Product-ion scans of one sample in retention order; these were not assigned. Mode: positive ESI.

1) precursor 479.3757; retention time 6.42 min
strong (>30%): 165.0914 184.0735
medium (5-30%): 104.1069 109.0994 149.0954 151.0729 166.0920 191.1085 205.1224 443.3507

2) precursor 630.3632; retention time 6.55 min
strong (>30%): 155.0096 162.0753 229.0463
medium (5-30%): 98.9806 144.0632 163.0808 173.0218 236.1660 469.2935 622.0305

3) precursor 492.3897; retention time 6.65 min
strong (>30%): 104.1068 492.3885
medium (5-30%): 132.1016 165.0912
weak (<5%): 105.1068 133.1055 155.0117 228.9807 337.2655 437.1974

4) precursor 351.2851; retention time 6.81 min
strong (>30%): 165.0930 265.2605 304.1093 309.2914
medium (5-30%): 98.9779 154.1228 207.0702 239.1250 329.9759 333.1741

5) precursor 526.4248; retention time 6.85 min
strong (>30%): 130.0845 322.3089 385.3435 526.4193
medium (5-30%): 114.0916 323.3155 339.2854 367.3337 386.3444 484.4138

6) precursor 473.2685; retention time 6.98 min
strong (>30%): 308.9460 313.2739 433.2326 449.1985
medium (5-30%): 190.9642 195.0058 228.9775 412.3218 415.2201 467.2078

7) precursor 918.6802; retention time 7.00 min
strong (>30%): 313.2737 454.2926
medium (5-30%): 216.0638 282.2788 314.2771 393.2448 436.2801 437.2821 455.2952 476.2779

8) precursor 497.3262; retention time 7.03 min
strong (>30%): 184.0727 497.3227
medium (5-30%): 104.1083 124.9992 165.0924 185.0759 313.2761 333.2382 337.2684 495.3311

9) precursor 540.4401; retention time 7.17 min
strong (>30%): 130.0859 322.3077 385.3411 540.4375
medium (5-30%): 128.1072 177.1120 256.2615 323.3123 367.3331 386.3467

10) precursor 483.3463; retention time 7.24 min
strong (>30%): 483.3436
medium (5-30%): 155.0117 165.0906 313.2750 314.2721
weak (<5%): 167.0945 281.2231 339.3040 357.2721 449.2925

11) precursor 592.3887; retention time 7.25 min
strong (>30%): 217.1292 592.3875
medium (5-30%): 157.0964 158.0842 182.0920 199.1189 218.1316 261.0935 320.1387
weak (<5%): 200.1061

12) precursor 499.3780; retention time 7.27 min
strong (>30%): 499.3765
medium (5-30%): 165.0927 184.0742 337.2695 415.3152 469.3641 470.3709 497.3210
weak (<5%): 335.2567 338.2724

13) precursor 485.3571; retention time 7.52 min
strong (>30%): 485.3623
medium (5-30%): 104.1054 133.0993 187.0352 187.1513 215.1808 321.2761 339.2714
weak (<5%): 173.1246 184.0744

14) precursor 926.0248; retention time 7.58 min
strong (>30%): 371.1379 484.2210 597.3044 668.3411
medium (5-30%): 274.0847 343.1445 456.2296 485.2263 598.3062 739.3821

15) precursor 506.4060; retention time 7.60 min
strong (>30%): 104.1072 506.4049
medium (5-30%): 132.1022
weak (<5%): 105.1105

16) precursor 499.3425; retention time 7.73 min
strong (>30%): 327.2912 497.3632
medium (5-30%): 105.0719 155.0077 280.1355 328.2893 335.2498 337.2698 481.3253 496.4202

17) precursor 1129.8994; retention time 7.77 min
strong (>30%): 359.2942
medium (5-30%): 149.1328 195.1380 249.1849 323.2740 341.2837 342.2871 360.2970
weak (<5%): 163.1485 177.1631

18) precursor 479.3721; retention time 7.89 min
strong (>30%): 165.0901
medium (5-30%): 149.0959 150.0999 166.0937 177.0871 191.1064 203.1068 205.1198
weak (<5%): 123.1153 215.1475

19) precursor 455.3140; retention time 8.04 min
strong (>30%): 455.3105
medium (5-30%): 275.1512
weak (<5%): 149.0952 165.0880 175.1492 179.0975 187.1470 227.1840 280.3048 453.2989

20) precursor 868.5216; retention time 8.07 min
strong (>30%): 180.1035 301.1548
medium (5-30%): 239.2350 302.1589 313.2719 489.3125 501.3100 666.3821 667.3917 789.4567

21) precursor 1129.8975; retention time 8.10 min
strong (>30%): 359.2942
medium (5-30%): 323.2733 341.2835 360.2974
weak (<5%): 195.1380 209.1538 249.1851 263.2008 342.2872 361.3007

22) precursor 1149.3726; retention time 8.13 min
strong (>30%): 359.2940 399.2869 755.5262
medium (5-30%): 341.2849 357.2778 360.2979 400.2904 756.5336 773.5405 774.5423

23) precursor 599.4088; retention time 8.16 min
strong (>30%): 165.0897 221.1537
medium (5-30%): 147.0808 157.1019 203.1412 222.1553 227.0669 247.1693 287.2013 599.4102

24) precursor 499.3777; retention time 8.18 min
strong (>30%): 469.3641 499.3741
medium (5-30%): 155.0124 415.2502 433.2612 451.2735 470.3633 497.3568
weak (<5%): 98.9862 455.3068

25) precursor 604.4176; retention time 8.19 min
strong (>30%): 156.0473 184.0411 201.0684 229.1553 332.1632
medium (5-30%): 173.0754 227.0671 230.1570 269.1349 557.2766

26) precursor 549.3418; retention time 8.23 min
strong (>30%): 257.1649
medium (5-30%): 180.1013 229.1715 258.1672 422.2459
weak (<5%): 255.1490

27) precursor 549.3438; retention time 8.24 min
strong (>30%): 257.1651
medium (5-30%): 180.1027 258.1692 422.2445
weak (<5%): 181.1040 229.1704 255.1486 259.1705 423.2487

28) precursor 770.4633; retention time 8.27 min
strong (>30%): 145.0614 353.2014 445.3638 471.3470 503.3505 520.3798 623.4114 624.4136 677.4262 715.5091

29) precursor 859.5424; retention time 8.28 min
strong (>30%): 859.5342
weak (<5%): 135.1151 169.0287 313.2707 355.2658 413.3776 427.2921 433.3368 481.3265 622.0368

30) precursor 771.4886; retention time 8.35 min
strong (>30%): 771.4846
medium (5-30%): 397.2703 415.2793
weak (<5%): 357.2821 398.2709 416.2858 471.3504 472.3441 473.3607 752.4527

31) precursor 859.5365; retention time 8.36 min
strong (>30%): 859.5367
weak (<5%): 133.0885 155.0661 247.1953 291.2354 429.3077 433.3428 455.3137 857.5714

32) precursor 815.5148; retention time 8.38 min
strong (>30%): 815.5103
weak (<5%): 134.0897 357.2668 380.2189 397.2702 441.3288 443.3485 552.5442 553.5391

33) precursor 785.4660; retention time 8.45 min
strong (>30%): 785.4630
medium (5-30%): 449.2549
weak (<5%): 184.0728 411.2470 413.2281 431.2440 432.2512 449.2107 487.3408 727.4501

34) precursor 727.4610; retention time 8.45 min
strong (>30%): 727.4578
weak (<5%): 165.0889 237.1047 289.1964 291.1068 353.1552 449.2583 707.4912 725.4705

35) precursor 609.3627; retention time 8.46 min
strong (>30%): 609.3609
medium (5-30%): 551.3549
weak (<5%): 168.0755 257.1015 277.1973 316.1404 434.3155 523.2539 551.2791 552.3669

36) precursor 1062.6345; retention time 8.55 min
strong (>30%): 1062.6321
medium (5-30%): 639.4897
weak (<5%): 155.0687 345.2364 357.2326 375.2337 524.3660 619.2817 640.4839 641.4897

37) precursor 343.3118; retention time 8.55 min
strong (>30%): 343.3095
medium (5-30%): 160.1010 173.1069 321.2081 339.2175
weak (<5%): 147.0939 161.1028 174.1139 340.2250 341.2321

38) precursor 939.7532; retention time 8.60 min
strong (>30%): 357.2310 639.4860 640.4897
medium (5-30%): 339.2208 358.2350 375.2416 641.4916
weak (<5%): 340.2255 376.2445

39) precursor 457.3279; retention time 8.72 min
strong (>30%): 457.3284
medium (5-30%): 165.0913 321.2761 455.3176
weak (<5%): 147.1181 149.0957 177.0930 189.1647 271.2021 322.2774

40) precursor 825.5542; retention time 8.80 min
strong (>30%): 825.5549
weak (<5%): 155.0775 156.1011 180.1034 455.3196 484.3558 485.3559 486.3331 514.8558 527.3641

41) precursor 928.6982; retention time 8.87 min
strong (>30%): 294.3146 448.3180 466.3276 467.3323 484.3481
medium (5-30%): 312.3245 449.3293 469.3247 485.3575 486.3661

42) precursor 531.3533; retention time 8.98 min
strong (>30%): 531.3490
medium (5-30%): 473.3157 473.3513
weak (<5%): 109.1050 159.1205 165.0880 203.1794 426.3537 471.2814 474.3398

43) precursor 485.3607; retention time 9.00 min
strong (>30%): 321.2765 485.3594
medium (5-30%): 322.2792
weak (<5%): 165.0911 323.2802 483.3445

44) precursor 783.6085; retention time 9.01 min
strong (>30%): 484.3519 485.3592
medium (5-30%): 486.3632 487.3657
weak (<5%): 321.2767 483.3463

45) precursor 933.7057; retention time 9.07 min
strong (>30%): 635.4542 636.4578
medium (5-30%): 337.2051 355.2154 356.2183 373.2257 637.4606
weak (<5%): 374.2294

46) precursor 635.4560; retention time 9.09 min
strong (>30%): 355.2159 373.2269
medium (5-30%): 337.2050 356.2191 374.2306 635.4561
weak (<5%): 337.1081 338.2087 357.2199

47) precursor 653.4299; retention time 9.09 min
strong (>30%): 371.1876 373.1885
medium (5-30%): 215.0593 271.0834 289.0941 353.1754 372.1907 375.1845 391.1988 653.4270

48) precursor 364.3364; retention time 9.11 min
strong (>30%): 294.3151
medium (5-30%): 295.3211
weak (<5%): 133.1008 188.0206 251.0235 280.2958 293.1327 336.3384 357.2328 359.2480

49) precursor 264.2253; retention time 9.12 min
strong (>30%): 91.0573 109.1030 112.0765 124.1139 138.0927 150.0952 152.1027 166.1212 179.1435 236.2358

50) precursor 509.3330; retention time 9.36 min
strong (>30%): 165.0915 205.1202 245.0493
medium (5-30%): 104.1072 147.0890 166.0940 206.1250 246.0493 285.0813
weak (<5%): 247.0433

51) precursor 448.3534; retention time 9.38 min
strong (>30%): 164.0836 191.1071
medium (5-30%): 135.0776 151.0752 152.0824 165.0908 189.0885 192.1116 203.1071 430.3436

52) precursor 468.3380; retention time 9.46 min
strong (>30%): 151.0756
medium (5-30%): 109.1012 152.0800 177.0928 191.1087 205.1230 213.0885 221.1145 321.2778 431.3495

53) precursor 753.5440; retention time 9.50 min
strong (>30%): 592.4359 593.4396
medium (5-30%): 425.3479 594.4407 610.4457 611.4503 717.5190
weak (<5%): 165.0920 718.5176 751.5261

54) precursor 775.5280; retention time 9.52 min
strong (>30%): 775.5196
medium (5-30%): 107.0488 155.0702 184.0707 293.1845 301.1428 321.2401 399.2358 441.2758 512.1580

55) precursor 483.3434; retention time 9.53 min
strong (>30%): 319.2609 483.3440
medium (5-30%): 320.2656 321.2692 481.3422 481.3658
weak (<5%): 165.0936 179.0657 308.8828 322.2716

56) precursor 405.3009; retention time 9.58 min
strong (>30%): 151.0749
medium (5-30%): 123.0795 150.0681 152.0775 188.1084 191.1078
weak (<5%): 177.0879 205.1213 213.1153 373.1897

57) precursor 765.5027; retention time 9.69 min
strong (>30%): 765.4957
medium (5-30%): 321.2443 471.3441
weak (<5%): 184.0725 213.1214 336.1748 337.2052 389.2253 591.2225 763.4642

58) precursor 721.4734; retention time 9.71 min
strong (>30%): 721.4710
weak (<5%): 179.0491 184.0742 233.9749 314.9766 365.1308 369.1877 393.2404 466.3297 663.4717

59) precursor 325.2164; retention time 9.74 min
strong (>30%): 186.2208
medium (5-30%): 95.0905 97.0676 115.9664 125.0618 197.0906 207.1051 220.9095 238.8822 254.0796

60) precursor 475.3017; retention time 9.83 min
strong (>30%): 251.0467 307.1094 363.1729
medium (5-30%): 147.1174 165.0891 205.1257 252.0506 308.1154 364.1779 472.3450

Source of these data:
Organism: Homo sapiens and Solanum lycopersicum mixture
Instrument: maXis
Extract: 70/30 methanol/water, SPE Oasis HLB
Serum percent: 0
Material: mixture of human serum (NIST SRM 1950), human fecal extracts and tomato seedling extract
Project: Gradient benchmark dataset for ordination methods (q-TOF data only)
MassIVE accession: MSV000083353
